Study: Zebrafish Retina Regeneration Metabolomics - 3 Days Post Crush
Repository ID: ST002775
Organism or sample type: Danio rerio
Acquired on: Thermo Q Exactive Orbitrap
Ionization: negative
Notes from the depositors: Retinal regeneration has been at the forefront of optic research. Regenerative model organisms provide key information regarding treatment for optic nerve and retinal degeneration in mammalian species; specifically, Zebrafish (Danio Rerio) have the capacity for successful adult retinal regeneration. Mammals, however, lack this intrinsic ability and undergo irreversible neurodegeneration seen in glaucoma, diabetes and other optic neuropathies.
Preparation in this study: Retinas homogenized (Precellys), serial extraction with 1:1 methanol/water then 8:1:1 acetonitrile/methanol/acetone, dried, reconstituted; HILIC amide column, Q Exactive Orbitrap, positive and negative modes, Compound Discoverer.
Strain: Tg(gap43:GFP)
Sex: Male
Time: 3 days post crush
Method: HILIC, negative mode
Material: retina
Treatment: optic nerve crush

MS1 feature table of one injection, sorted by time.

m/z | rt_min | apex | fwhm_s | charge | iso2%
203.020 | 1.37 | 3.8e5 | 53 | - | -
316.971 | 1.37 | 3.4e5 | 31 | - | -
130.058 | 1.37 | 1.4e5 | 22 | - | -
138.055 | 1.37 | 1.3e5 | 22 | - | -
184.001 | 1.37 | 1.2e5 | 46 | - | -
162.840 | 1.39 | 2.0e6 | 14 | - | -
193.943 | 1.39 | 1.5e6 | 12 | - | -
245.977 | 1.39 | 2.6e5 | 23 | - | -
192.944 | 1.39 | 2.3e5 | 21 | - | -
252.936 | 1.39 | 2.0e5 | 34 | - | -
222.765 | 1.41 | 5.5e5 | 32 | - | -
215.925 | 1.41 | 5.3e5 | 28 | - | -
196.945 | 1.41 | 1.4e5 | 22 | - | -
143.034 | 1.41 | 1.2e5 | 21 | - | -
99.044 | 1.41 | 1.0e5 | 27 | - | -
177.869 | 1.42 | 2.2e6 | 13 | - | -
84.008 | 1.42 | 8.1e5 | 12 | - | -
99.925 | 1.42 | 5.8e5 | 8 | - | -
217.923 | 1.42 | 5.3e5 | 26 | - | -
296.962 | 1.42 | 4.4e5 | 35 | - | -
158.943 | 1.42 | 2.6e5 | 9 | - | -
114.024 | 1.42 | 2.5e5 | 24 | - | -
323.008 | 1.42 | 2.0e5 | 15 | - | -
221.863 | 1.42 | 1.5e5 | 21 | - | -
114.049 | 1.42 | 1.5e5 | 13 | - | -
212.928 | 1.42 | 1.2e5 | 18 | - | -
367.060 | 1.44 | 9.4e5 | 26 | 1 | -
300.939 | 1.44 | 8.1e5 | 29 | 1 | -
137.035 | 1.44 | 5.7e5 | 7 | - | -
114.029 | 1.44 | 4.0e5 | 9 | - | -
242.049 | 1.44 | 2.7e5 | 22 | - | -
114.024 | 1.44 | 2.4e5 | 13 | - | -
321.010 | 1.44 | 1.8e5 | 14 | - | -
196.801 | 1.44 | 1.4e5 | 27 | - | -
99.008 | 1.46 | 6.3e5 | 9 | - | -
190.946 | 1.46 | 2.5e5 | 22 | - | -
220.767 | 1.46 | 2.2e5 | 34 | - | -
185.012 | 1.46 | 1.6e5 | 22 | - | -
193.943 | 1.48 | 1.8e6 | 12 | 1 | 89
186.103 | 1.48 | 4.6e5 | 4 | - | -
112.016 | 1.48 | 3.1e5 | 13 | - | -
266.952 | 1.48 | 1.8e5 | 28 | - | -
378.729 | 1.48 | 1.6e5 | 22 | - | -
111.008 | 1.48 | 1.5e5 | 4 | - | -
193.036 | 1.48 | 1.1e5 | 18 | - | -
298.687 | 1.48 | 1.1e5 | 15 | - | -
160.937 | 1.49 | 1.2e6 | 6 | - | -
274.823 | 1.49 | 1.1e6 | 19 | - | -
131.034 | 1.49 | 5.0e5 | 4 | - | -
304.852 | 1.49 | 2.1e5 | 22 | - | -
231.934 | 1.49 | 1.3e5 | 20 | - | -
175.871 | 1.51 | 1.5e6 | 22 | - | -
226.956 | 1.51 | 1.4e6 | 29 | - | -
182.988 | 1.51 | 7.8e5 | 17 | - | -
163.006 | 1.51 | 4.5e5 | 25 | - | -
121.003 | 1.51 | 3.7e5 | 106 | - | -
286.732 | 1.51 | 2.3e5 | 29 | - | -
257.796 | 1.51 | 1.8e5 | 12 | - | -
268.950 | 1.51 | 1.6e5 | 39 | - | -
309.808 | 1.51 | 1.3e5 | 10 | - | -
148.033 | 1.51 | 1.1e5 | 39 | - | -
180.827 | 1.53 | 1.9e6 | 20 | - | -
228.954 | 1.53 | 1.5e6 | 27 | - | -
179.867 | 1.53 | 1.4e6 | 21 | - | -
208.065 | 1.53 | 1.2e6 | 22 | 1 | -
276.821 | 1.53 | 1.1e6 | 21 | - | -
365.062 | 1.53 | 9.3e5 | 26 | - | -
176.849 | 1.53 | 8.6e5 | 7 | - | -
224.763 | 1.53 | 3.7e5 | 31 | - | -
194.839 | 1.53 | 3.5e5 | 24 | - | -
278.819 | 1.53 | 3.3e5 | 21 | - | -
373.774 | 1.53 | 2.6e5 | 18 | - | -
85.028 | 1.53 | 2.2e5 | 44 | - | -
280.753 | 1.53 | 1.9e5 | 17 | - | -
284.749 | 1.53 | 1.7e5 | 31 | - | -
375.772 | 1.53 | 1.7e5 | 18 | - | -
267.947 | 1.53 | 1.6e5 | 14 | - | -
223.861 | 1.53 | 1.4e5 | 24 | - | -
297.687 | 1.53 | 1.3e5 | 21 | - | -
241.083 | 1.53 | 1.1e5 | 9 | - | -
205.901 | 1.55 | 9.1e5 | 25 | - | -
207.899 | 1.55 | 5.2e5 | 24 | - | -
140.985 | 1.55 | 4.8e5 | 15 | - | -
272.825 | 1.55 | 3.9e5 | 19 | - | -
309.898 | 1.55 | 2.3e5 | 31 | - | -
254.934 | 1.55 | 1.9e5 | 31 | - | -
299.685 | 1.55 | 1.3e5 | 24 | - | -
198.943 | 1.55 | 1.1e5 | 26 | - | -
179.844 | 1.56 | 2.0e6 | 8 | 1 | -
99.008 | 1.56 | 1.4e6 | 6 | - | -
99.925 | 1.56 | 7.1e5 | 5 | - | -
187.048 | 1.56 | 5.2e5 | 18 | 1 | -
136.039 | 1.56 | 5.0e5 | 4 | - | -
158.950 | 1.56 | 3.4e5 | 4 | - | -
375.101 | 1.56 | 2.6e5 | 32 | - | -
371.776 | 1.56 | 1.9e5 | 20 | - | -
279.778 | 1.56 | 1.7e5 | 25 | - | -
210.008 | 1.56 | 1.6e5 | 19 | - | -
281.776 | 1.56 | 1.6e5 | 23 | - | -
130.022 | 1.56 | 1.3e5 | 15 | - | -
